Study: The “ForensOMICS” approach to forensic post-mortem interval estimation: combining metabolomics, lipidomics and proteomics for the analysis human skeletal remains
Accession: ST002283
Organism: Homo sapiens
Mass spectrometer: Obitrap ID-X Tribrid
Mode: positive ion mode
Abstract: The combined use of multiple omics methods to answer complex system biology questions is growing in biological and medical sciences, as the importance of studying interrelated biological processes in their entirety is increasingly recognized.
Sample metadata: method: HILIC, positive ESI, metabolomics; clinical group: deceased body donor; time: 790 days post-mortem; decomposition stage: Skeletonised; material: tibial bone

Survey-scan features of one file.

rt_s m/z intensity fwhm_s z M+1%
533 402.2340 5.2e4 4 - -
534 281.9037 2.1e5 15 - -
534 216.9220 1.2e5 7 - -
534 420.8844 9.2e4 5 - -
535 624.8453 6.7e4 9 - -
535 556.8583 6.6e4 10 - -
536 961.7752 4.4e4 6 - -
536 132.1015 7.2e4 5 - -
537 131.0811 1.6e5 5 - -
537 873.3311 1.5e5 5 1 18
537 167.0786 1.4e5 6 1 8
537 975.3122 1.2e5 4 2 118
537 287.1817 9.3e4 3 - -
537 437.2349 8.7e4 8 1 20
537 205.0690 8.5e4 4 - -
537 305.1562 8.0e4 9 1 19
537 771.3505 7.9e4 5 - -
537 173.0779 7.7e4 6 - -
537 173.4625 7.6e4 7 - -
537 435.2318 7.2e4 4 - -
537 226.1656 5.5e4 4 - -
537 525.2866 5.2e4 7 1 37
537 359.2396 4.7e4 4 - -
537 668.8681 4.6e4 5 - -
537 736.8553 2.1e5 5 - -
537 477.2422 1.7e5 3 1 29
537 941.3184 1.5e5 4 - -
537 907.3245 1.3e5 4 2 120
537 839.3374 1.2e5 4 2 135
537 805.3441 1.1e5 5 2 51
537 489.2421 1.0e5 3 - -
537 324.1633 8.8e4 3 - -
537 261.1301 8.0e4 8 - -
537 737.3574 7.0e4 4 - -
537 518.2689 6.3e4 3 - -
537 449.2112 6.1e4 3 - -
537 140.0677 6.1e4 5 - -
537 447.2318 5.9e4 3 - -
537 376.1952 5.5e4 4 - -
537 421.2166 5.4e4 5 - -
538 489.2057 5.5e4 4 - -
538 212.0999 4.8e4 3 - -
539 253.1263 2.4e5 3 1 10
539 217.1041 1.2e5 8 1 13
539 357.1529 7.1e4 3 - -
539 161.1028 5.3e4 5 - -
539 364.1947 5.1e4 3 - -
539 173.4599 9.4e4 4 - -
539 299.2181 8.5e4 8 - -
539 825.8013 6.8e4 8 - -
540 893.7885 5.1e4 7 - -
540 417.8788 1.4e5 10 - -
540 553.8526 1.4e5 9 - -
540 621.8398 1.3e5 5 - -
540 757.8142 7.3e4 8 - -
540 442.8687 6.0e4 5 - -
540 485.8657 5.6e4 6 - -
540 308.8889 4.4e4 8 - -
541 393.2092 1.0e5 9 - -
541 349.1826 8.4e4 10 - -
541 608.8752 7.9e4 9 - -
541 692.8326 6.9e4 9 - -
541 481.2609 6.6e4 9 - -
541 760.8200 5.3e4 8 - -
541 336.1156 5.1e4 9 - -
541 569.3126 4.6e4 9 - -
541 613.3387 4.4e4 9 - -
541 571.4272 1.8e5 20 - -
541 769.5444 1.6e5 8 - -
541 440.2494 1.5e5 4 - -
541 689.4899 1.1e5 8 3 65
541 343.1969 1.0e5 5 1 20
541 755.5287 7.9e4 13 2 86
541 488.8712 7.8e4 5 - -
541 313.1972 7.7e4 5 - -
541 548.3917 5.8e4 8 - -
541 424.8962 5.7e4 4 - -
541 352.8968 5.2e4 4 - -
541 410.2390 5.2e4 3 - -
541 709.4432 5.1e4 18 - -
542 349.8913 1.3e5 7 - -
542 306.8935 8.7e4 8 - -
542 328.1967 8.2e4 6 - -
543 117.1382 2.4e5 19 - -
543 314.1337 1.9e5 7 1 13
543 272.1596 1.5e5 5 - -
543 791.5577 1.3e5 7 - -
543 519.2545 6.7e4 6 - -
543 160.0963 6.6e4 3 - -
543 552.3500 5.6e4 4 - -
543 577.7424 5.4e4 5 - -
543 269.1600 4.8e4 5 - -
543 621.8926 4.5e4 5 - -
543 421.8557 4.4e4 5 - -
543 463.1904 7.0e4 5 - -
544 189.1227 6.5e4 4 - -
544 401.1847 5.3e4 6 - -
544 380.1900 4.7e4 5 - -
544 441.2084 6.8e4 5 - -
545 141.0654 1.5e5 5 - -
545 323.1681 1.4e5 4 - -
545 301.1861 1.2e5 5 - -
545 333.1525 5.4e4 4 - -
545 257.1600 5.3e4 4 - -
545 836.0851 5.0e4 13 - -
545 589.3058 5.0e4 5 - -
545 126.0545 1.9e5 7 - -
545 451.2270 9.5e4 5 1 19
545 429.2448 8.4e4 5 1 23
545 286.1753 7.0e4 6 - -
545 388.2188 6.9e4 4 - -
545 712.0049 6.8e4 20 - -
545 554.2555 5.2e4 3 - -
545 778.0432 5.1e4 11 2 61
546 414.2339 8.8e4 5 1 22
548 239.1106 5.6e4 4 - -
548 133.1331 3.1e5 6 - -
548 160.0339 7.1e4 3 - -
548 427.8134 4.9e4 3 - -
548 508.3240 4.7e4 4 3 86
548 552.6844 4.6e4 5 - -
549 145.0967 3.0e5 19 1 8
549 139.9874 7.2e4 9 - -
549 470.8108 6.6e4 3 - -
549 371.2280 6.5e4 8 - -
549 518.2683 6.3e4 3 - -
549 160.1075 5.3e4 3 - -
549 143.9585 5.0e4 9 - -
549 665.9193 4.7e4 11 - -
549 880.1089 4.6e4 3 - -
549 521.7709 4.4e4 3 - -
550 126.0545 2.4e5 9 - -
550 273.1661 1.8e5 3 1 10
550 271.1756 1.2e5 4 - -
550 184.9849 1.2e5 9 - -
550 143.0810 7.2e4 4 - -
550 140.9952 6.5e4 5 - -
550 240.1798 6.3e4 9 - -
550 682.4955 6.2e4 10 - -
550 592.4177 5.7e4 4 - -
550 186.9804 4.8e4 8 - -
550 270.1552 2.2e5 4 1 16
550 392.1901 1.8e5 3 1 15
550 182.0894 1.5e5 4 - -
550 293.1576 6.2e4 4 - -
550 398.2390 5.8e4 6 - -
550 142.0970 5.3e4 3 - -
550 358.2074 4.6e4 5 - -
551 265.1263 3.2e5 4 1 10
551 426.1977 3.2e5 4 1 20
551 448.1794 2.0e5 5 - -
551 370.2081 1.7e5 4 1 16
551 380.1902 1.5e5 3 - -
551 279.1330 1.1e5 6 - -
551 557.9134 7.1e4 5 - -
551 904.6901 6.4e4 15 - -
551 336.1635 5.6e4 3 - -
551 492.2533 5.6e4 5 - -
551 599.3782 5.2e4 12 2 54
551 342.2124 5.1e4 5 - -
551 775.4819 5.0e4 12 - -
551 471.2551 4.4e4 5 - -
551 567.0254 4.4e4 8 - -
551 504.2531 5.4e4 5 - -
552 712.3966 5.0e4 4 - -
552 398.2871 4.6e4 7 - -
552 343.1969 1.8e5 8 - -
552 130.0858 9.9e4 5 - -
552 391.1965 5.9e4 6 - -
554 369.2129 2.1e5 8 1 25
554 324.1632 1.6e5 4 - -
554 335.1687 8.9e4 3 - -
554 309.1523 7.7e4 3 - -
554 432.2210 7.1e4 4 - -
554 313.1861 6.2e4 6 - -
554 731.4563 6.1e4 3 - -
554 372.2236 6.1e4 3 - -
554 394.2057 6.1e4 2 - -
554 365.1791 5.7e4 6 - -
554 799.5548 5.4e4 3 - -
554 197.6275 4.7e4 13 - -
554 529.9280 4.5e4 7 - -
554 520.2841 4.5e4 6 - -
554 188.1388 4.4e4 5 - -
554 443.2604 4.4e4 6 - -
555 205.0676 2.9e5 5 1 9
555 173.4604 1.5e5 5 - -
555 400.2184 1.2e5 5 - -
555 267.0379 6.5e4 5 - -
555 285.0105 6.2e4 5 - -
555 479.1849 5.8e4 5 - -
555 353.1424 5.5e4 3 - -
555 508.6589 4.7e4 7 - -
556 282.0023 1.7e5 5 - -
556 440.0579 1.5e5 5 - -
556 418.0762 1.1e5 4 - -
556 303.9842 1.0e5 5 - -
556 484.0215 7.8e4 5 - -
556 314.1812 6.6e4 3 - -
556 328.9743 4.6e4 5 - -
556 325.9661 2.9e5 6 1 15
556 264.1309 2.1e5 4 - -
556 242.1491 1.9e5 5 1 16
556 393.9540 1.8e5 6 1 11
556 433.2161 1.7e5 5 1 20
556 336.1632 1.0e5 4 - -
556 357.0074 8.2e4 5 - -
556 456.2446 7.6e4 3 - -
556 610.2816 7.3e4 4 - -
556 289.0198 6.8e4 6 - -
556 411.2345 6.2e4 6 - -
556 461.9412 6.0e4 7 - -
557 117.1381 2.3e5 5 - -
557 340.1973 2.2e5 4 1 16
557 139.1225 9.0e4 21 - -
557 169.1693 7.3e4 6 - -
557 167.1537 7.0e4 14 - -
557 306.9925 5.6e4 6 - -
557 493.9841 4.6e4 6 - -
558 111.0912 9.3e4 42 - -
558 331.1967 5.3e4 2 - -
558 709.9453 4.4e4 3 - -
558 421.2164 5.6e4 7 - -
558 357.2126 4.6e4 5 - -
559 463.2271 8.5e4 5 - -
559 196.1050 6.8e4 5 - -
559 411.1869 6.5e4 6 - -
559 441.2450 4.5e4 5 - -
559 627.3458 5.0e4 5 - -
560 126.0545 2.5e5 6 - -
560 186.2210 7.7e4 69 - -
560 201.2400 4.9e4 38 - -
561 245.1488 1.2e5 8 1 14
562 497.2709 1.3e5 7 - -
562 213.1227 1.2e5 6 - -
562 513.2290 1.1e5 5 1 26
562 349.8913 9.5e4 7 - -
562 244.1106 7.0e4 5 - -
563 126.0545 2.8e5 8 - -
563 214.1292 2.4e5 3 - -
563 129.1018 4.8e4 9 - -
563 216.1336 4.8e4 9 - -
564 442.1924 3.3e5 4 1 24
564 118.0858 3.2e5 7 - -
564 265.1263 3.1e5 5 1 9
564 243.1444 2.0e5 5 - -
564 238.1155 1.1e5 5 - -
564 529.2966 6.9e4 4 - -
564 687.4305 5.5e4 5 - -
564 487.2501 5.5e4 2 - -
564 498.2747 4.8e4 8 - -
564 329.1810 1.6e5 3 1 16
564 143.0811 1.4e5 6 - -
564 464.1741 1.0e5 3 1 20
564 426.2341 6.8e4 6 - -
565 472.2755 5.7e4 4 - -
565 155.0811 4.9e4 5 - -
566 301.2338 3.2e5 5 1 12
566 414.2340 5.2e4 5 - -
566 335.2180 1.6e5 5 1 17
566 194.0894 1.6e5 4 - -
566 228.1336 1.4e5 5 1 10
566 172.1075 1.1e5 5 - -
566 350.1792 8.5e4 5 - -
566 127.0862 7.1e4 7 - -
566 328.1966 4.6e4 7 - -
567 539.2445 1.5e5 7 1 23
567 174.1232 1.3e5 4 - -
567 267.1421 9.9e4 6 - -
567 244.2125 9.6e4 5 - -
567 245.1601 9.1e4 4 - -
567 400.2184 1.1e5 5 1 18
568 542.2914 1.3e5 4 - -
568 366.1746 1.0e5 3 - -
568 702.8615 5.2e4 7 - -
568 634.8743 4.6e4 20 - -
569 130.1586 2.7e5 7 - -
569 471.2551 1.2e5 4 1 25
569 522.2633 9.1e4 4 1 20
569 242.1492 5.0e4 4 - -
569 500.2820 5.0e4 6 - -
569 294.1422 4.7e4 7 - -
569 272.1597 2.2e5 5 1 12
569 335.1681 2.1e5 6 - -
569 498.9002 1.5e5 19 1 9
569 246.1441 1.0e5 5 - -
569 313.1861 9.0e4 5 - -
569 356.2035 7.8e4 7 - -
569 371.2398 7.8e4 6 - -
569 483.2187 6.9e4 6 1 25
569 420.8843 6.2e4 12 - -
569 505.2006 5.0e4 5 - -
569 210.1207 4.6e4 3 - -
570 430.9130 2.8e5 20 1 5
570 362.9257 2.1e5 20 - -
570 158.9636 2.1e5 27 - -
570 566.8869 1.3e5 10 - -
570 216.9220 1.1e5 25 - -
570 488.8713 6.8e4 10 - -
570 352.8969 6.7e4 9 - -
570 492.8831 6.4e4 11 - -
570 581.7008 5.1e4 4 - -
570 556.8582 5.1e4 8 - -
570 770.8486 4.4e4 7 - -
571 394.2081 5.1e4 7 - -
572 314.1813 1.2e5 5 - -
572 175.1072 8.4e4 4 - -
572 173.4623 6.4e4 7 - -
572 336.1633 2.3e5 5 1 15
572 414.9394 8.3e4 4 - -
572 482.9264 6.1e4 4 - -
572 550.9141 4.9e4 5 - -
573 118.0858 3.1e5 5 - -
573 205.1177 2.5e5 5 1 8
573 210.9771 1.3e5 4 - -
573 258.1304 1.1e5 3 - -
573 380.1902 9.0e4 4 - -
573 489.2423 7.3e4 8 - -
573 467.2602 5.6e4 8 - -
573 358.2076 5.0e4 5 - -
573 130.1586 2.9e5 9 - -
573 189.1227 1.1e5 4 - -
573 309.1524 8.8e4 4 - -
573 227.0996 6.6e4 5 - -
573 323.1680 4.8e4 3 - -
573 504.2532 4.5e4 6 - -
574 667.3032 5.3e4 3 1 52
576 118.0858 2.8e5 2 - -
576 579.2848 5.8e4 5 - -
576 343.1970 5.8e4 6 - -
577 126.0545 2.6e5 6 - -
577 243.1445 1.2e5 7 - -
577 301.1973 5.9e4 3 - -
577 373.2079 5.4e4 8 - -
578 168.0738 1.5e5 5 - -
578 490.2375 1.1e5 4 1 23
578 302.1702 1.0e5 10 1 16
578 366.1746 1.0e5 5 - -
578 281.1002 7.0e4 3 - -
578 230.1968 6.5e4 5 - -
578 468.2560 5.6e4 5 - -
578 385.2193 5.5e4 4 - -
578 115.0862 5.2e4 4 - -
578 556.3073 5.1e4 5 - -
578 186.1344 4.8e4 6 - -
579 288.9211 2.5e5 33 - -
579 407.2010 1.2e5 5 - -
579 294.9380 1.1e5 25 - -
579 412.2186 8.4e4 4 - -
579 279.1420 8.1e4 4 - -
579 424.8963 7.8e4 12 - -
579 257.1601 4.8e4 4 - -
579 286.1865 5.3e4 5 - -
580 419.2010 1.4e5 5 1 27
580 397.2191 1.1e5 5 - -
580 651.3086 7.8e4 5 1 34
580 399.2350 7.7e4 5 - -
580 399.2230 7.3e4 8 - -
580 239.1108 1.3e5 8 - -
580 244.2125 8.7e4 5 - -
580 421.2168 7.0e4 5 - -
580 186.1231 5.1e4 5 - -
580 455.2608 4.5e4 5 - -
580 722.3829 4.5e4 6 - -
581 330.1874 5.4e4 4 - -
582 182.0895 1.1e5 5 - -
582 355.1971 1.0e5 5 - -
582 377.1794 8.4e4 4 - -
582 625.3295 5.0e4 6 - -
582 356.1923 2.0e5 5 1 18
582 378.1746 1.3e5 5 1 20
583 259.1505 1.2e5 4 - -
583 173.4598 1.1e5 4 - -
583 328.1968 8.4e4 6 - -
583 351.1635 5.1e4 10 - -
583 310.1476 4.8e4 5 - -
583 478.2380 4.5e4 5 - -
584 126.0545 2.7e5 4 - -
584 580.2707 5.1e4 9 - -
584 329.1809 4.9e4 7 - -
585 344.1921 4.9e4 8 - -
586 396.2235 1.9e5 6 1 18
586 336.1631 5.7e4 6 - -
586 418.2054 5.6e4 6 - -
586 314.1811 4.7e4 5 - -
586 195.0734 2.5e5 4 1 7
586 407.2008 1.2e5 5 1 20
586 350.1792 1.1e5 6 1 16
586 260.1596 6.7e4 4 - -
586 270.1440 6.1e4 8 - -
587 315.1652 1.4e5 4 1 11
587 534.2630 5.5e4 6 - -
588 173.4625 9.2e4 5 - -
588 455.3079 6.6e4 5 - -
588 561.2723 6.1e4 7 - -
588 528.2770 5.0e4 6 - -
588 442.2402 4.6e4 7 - -
588 527.2806 4.4e4 5 - -
589 307.1367 3.3e5 4 1 13
589 188.1023 1.9e5 3 - -
